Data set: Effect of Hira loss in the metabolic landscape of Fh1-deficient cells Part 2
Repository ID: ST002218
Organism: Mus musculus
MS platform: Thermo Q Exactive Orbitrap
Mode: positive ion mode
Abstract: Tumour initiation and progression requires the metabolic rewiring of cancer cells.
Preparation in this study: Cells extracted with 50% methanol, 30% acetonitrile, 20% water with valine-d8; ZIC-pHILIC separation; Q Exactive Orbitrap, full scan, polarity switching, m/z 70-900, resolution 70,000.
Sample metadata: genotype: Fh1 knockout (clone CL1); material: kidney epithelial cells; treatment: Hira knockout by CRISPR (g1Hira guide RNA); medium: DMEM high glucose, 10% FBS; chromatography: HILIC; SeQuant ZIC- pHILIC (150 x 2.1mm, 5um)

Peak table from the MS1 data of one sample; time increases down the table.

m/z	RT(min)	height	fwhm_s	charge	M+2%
532.385	1.32	4.5e5	11	-	-
688.490	1.32	4.4e5	4	-	-
400.306	1.32	3.8e5	10	-	-
540.330	1.34	1.2e6	16	2	-
379.248	1.34	1.2e6	14	-	-
689.558	1.34	9.8e5	15	-	-
205.086	1.34	7.9e5	16	-	-
438.379	1.34	6.2e5	10	-	-
280.175	1.34	5.4e5	9	-	-
370.332	1.34	5.3e5	11	-	-
297.243	1.34	4.6e5	11	-	-
428.301	1.34	3.6e5	12	-	-
753.524	1.34	3.6e5	12	-	-
407.279	1.34	3.4e5	10	-	-
776.582	1.34	3.3e5	10	-	-
406.353	1.36	9.1e5	14	-	-
311.186	1.36	7.8e5	6	-	-
392.185	1.36	7.0e5	10	-	-
399.247	1.36	6.8e5	12	-	-
421.259	1.36	6.8e5	14	-	-
227.200	1.36	6.3e5	14	-	-
243.183	1.36	6.0e5	9	-	-
780.458	1.36	5.8e5	14	-	-
432.368	1.36	5.0e5	14	-	-
328.212	1.36	4.4e5	7	-	-
350.327	1.36	3.9e5	10	-	-
344.316	1.36	3.8e5	14	-	-
267.172	1.38	1.3e6	11	-	-
417.357	1.38	1.2e6	19	-	-
107.049	1.38	1.1e6	12	-	-
277.180	1.38	1.1e6	12	-	-
518.317	1.38	1.0e6	16	2	-
562.845	1.38	1.0e6	17	2	-
98.984	1.38	8.9e5	39	-	-
249.206	1.38	8.6e5	9	-	-
550.387	1.38	7.9e5	14	-	-
446.275	1.38	7.5e5	11	-	-
370.295	1.38	7.2e5	19	-	-
430.280	1.38	7.0e5	12	-	-
310.222	1.38	6.0e5	9	-	-
